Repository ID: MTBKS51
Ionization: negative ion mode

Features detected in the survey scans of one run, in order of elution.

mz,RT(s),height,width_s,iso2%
168.836,746,2.0e1,6,-
313.096,746,1.7e1,7,-
195.811,746,1.4e1,5,-
169.873,746,7.1e0,4,-
162.981,747,1.5e1,3,-
161.871,747,1.5e1,6,-
134.893,748,3.7e1,25,-
182.853,748,9.1e0,4,-
144.927,748,7.1e0,4,-
153.868,748,6.8e0,4,-
134.984,750,9.1e0,8,-
160.837,750,1.4e1,3,-
101.931,750,1.1e1,2,-
137.009,751,3.2e1,11,-
172.835,751,2.8e1,5,-
189.853,751,6.1e0,4,-
125.874,751,1.4e1,4,-
180.863,751,9.1e0,4,-
168.836,752,2.9e1,4,-
405.264,752,2.8e1,11,-
197.807,752,2.5e1,3,-
136.890,752,1.4e1,5,-
501.110,752,7.9e0,3,-
118.995,752,6.5e0,13,-
206.975,752,1.7e1,5,-
368.979,752,1.1e1,5,-
127.868,752,9.4e0,6,-
144.922,752,8.6e0,5,-
178.976,752,8.1e0,2,-
312.165,752,7.1e0,3,-
170.835,753,4.3e1,18,-
685.380,753,1.1e1,5,-
518.963,753,1.0e1,2,-
113.925,754,1.2e1,7,-
271.226,754,1.0e1,4,-
261.149,754,8.1e0,5,-
162.980,754,1.2e1,5,-
250.145,755,3.7e1,3,-
493.234,755,6.1e0,6,-
125.871,755,1.4e1,7,-
339.195,755,9.1e0,5,-
445.229,756,6.1e1,9,-
114.929,756,1.6e1,3,-
125.877,756,1.2e1,5,-
485.277,757,3.7e1,10,-
199.855,757,1.7e1,7,-
174.828,758,1.9e1,4,-
137.010,759,3.1e1,13,-
114.937,759,1.4e1,7,-
159.863,759,8.2e0,4,-
172.832,759,3.2e1,13,-
199.852,759,1.5e1,8,-
102.949,759,1.0e1,3,-
137.005,760,3.8e1,5,-
174.868,760,7.5e0,7,-
250.146,760,4.7e1,3,-
168.986,763,7.6e0,4,-
144.929,763,1.4e1,6,-
353.210,763,6.1e0,3,-
713.191,764,9.6e0,6,-
493.249,764,7.1e0,4,-
445.236,764,6.6e1,15,-
251.153,764,9.1e0,3,-
178.978,764,7.7e0,4,-
685.375,765,7.4e0,5,-
217.853,765,6.4e0,4,-
195.810,765,1.8e1,17,-
468.951,765,7.9e0,4,-
168.840,766,2.7e1,3,-
162.842,766,1.5e1,9,-
183.014,766,1.0e1,10,-
445.229,767,6.6e1,5,-
136.891,767,1.7e1,9,-
293.176,767,1.0e1,6,-
197.809,767,2.3e1,6,-
174.829,768,1.8e1,7,-
172.830,768,3.4e1,5,-
125.869,769,1.0e1,5,-
208.819,769,8.1e0,6,-
127.870,769,6.1e0,4,-
168.834,769,2.9e1,12,-
405.262,769,2.7e1,5,-
112.985,769,1.1e1,5,-
117.928,770,3.6e1,31,-
265.145,770,1.4e1,5,-
102.943,771,1.8e1,9,-
207.837,771,8.1e0,6,-
118.989,771,7.1e0,2,-
399.193,772,6.3e0,3,-
113.927,772,6.6e0,6,-
178.976,773,6.1e0,3,-
446.245,774,1.2e1,4,-
159.861,774,9.1e0,4,-
118.989,774,7.1e0,4,-
250.141,775,7.3e1,12,-
405.263,775,2.4e1,4,-
125.870,775,1.2e1,3,-
339.198,775,1.1e1,3,-
200.851,775,1.0e1,7,-
485.275,775,5.5e1,11,-
445.232,775,3.7e1,9,-
117.924,776,2.6e1,6,-
313.097,776,1.1e1,4,-
197.855,776,9.9e0,10,-
125.926,776,1.3e1,9,-
125.873,776,9.3e0,5,-
112.986,776,7.9e0,5,-
493.231,777,8.1e0,5,-
114.934,777,1.4e1,9,-
713.154,777,9.1e0,5,-
485.281,778,6.2e1,4,-
134.893,778,3.5e1,36,-
178.980,778,8.1e0,6,-
300.264,779,2.6e1,8,-
637.124,779,1.0e1,4,-
279.162,780,1.9e1,11,-
207.841,780,6.1e0,8,-
172.833,780,3.8e1,13,-
112.981,780,1.5e1,5,-
168.981,780,6.1e0,4,-
101.929,781,6.1e0,4,-
136.889,781,1.7e1,4,-
178.860,781,1.0e1,7,-
180.860,782,8.4e0,3,-
481.250,782,1.6e1,6,-
406.267,783,9.1e0,8,-
486.284,783,2.9e1,18,-
161.865,783,1.6e1,4,-
102.949,783,1.4e1,6,-
313.100,783,1.2e1,3,-
406.258,783,1.1e1,5,-
162.981,783,9.1e0,4,-
300.259,784,3.0e1,2,-
264.158,784,2.2e1,8,-
325.183,785,1.8e1,10,-
293.181,785,1.2e1,6,-
264.161,786,2.1e1,4,-
135.892,786,8.1e0,6,-
445.230,786,3.6e1,6,-
137.005,786,3.4e1,18,-
481.258,786,1.6e1,8,-
159.877,786,8.6e0,9,-
279.156,787,1.9e1,4,-
487.304,787,9.1e0,5,-
234.818,788,7.1e0,4,-
172.832,789,3.7e1,8,-
309.172,789,3.6e1,9,-
125.928,789,1.6e1,9,-
162.844,790,1.3e1,5,-
309.178,790,3.2e1,4,-
127.870,792,6.6e0,5,-
102.935,792,1.8e1,5,-
197.811,792,1.4e1,4,-
297.245,792,1.1e1,8,-
216.856,792,9.1e0,4,-
199.848,793,2.1e1,9,-
637.151,793,1.5e1,3,-
406.262,793,1.0e1,4,-
162.840,793,8.7e0,7,-
409.240,793,6.7e0,8,-
137.009,793,2.8e1,7,-
162.834,793,1.5e1,3,-
113.925,793,1.0e1,10,-
168.985,793,7.6e0,15,-
293.171,794,9.1e0,4,-
160.845,794,9.1e0,5,-
494.097,795,9.5e0,4,-
542.724,795,7.1e0,4,-
178.969,795,6.6e0,4,-
312.170,795,1.8e1,9,-
493.243,795,9.1e0,5,-
174.825,796,1.4e1,7,-
159.871,796,1.2e1,3,-
176.826,796,7.1e0,5,-
136.895,797,1.3e1,4,-
353.214,797,9.1e0,9,-
153.870,797,7.1e0,4,-
172.832,797,3.3e1,4,-
310.172,797,6.1e0,3,-
279.162,798,1.8e1,5,-
197.809,798,1.2e1,4,-
295.221,798,6.8e0,3,-
299.187,799,6.8e0,5,-
309.175,799,3.3e1,4,-
112.984,799,1.1e1,7,-
684.462,799,6.1e0,5,-
168.838,800,2.6e1,9,-
299.259,800,2.1e1,7,-
125.929,800,1.6e1,9,-
339.202,800,1.1e1,4,-
381.227,800,1.0e1,4,-
117.927,801,3.0e1,18,-
200.853,801,1.3e1,8,-
180.864,801,1.0e1,5,-
113.929,801,9.1e0,5,-
127.873,801,6.7e0,4,-
683.441,802,8.1e0,5,-
405.263,802,3.1e1,4,-
486.286,803,2.9e1,6,-
160.841,803,1.4e1,6,-
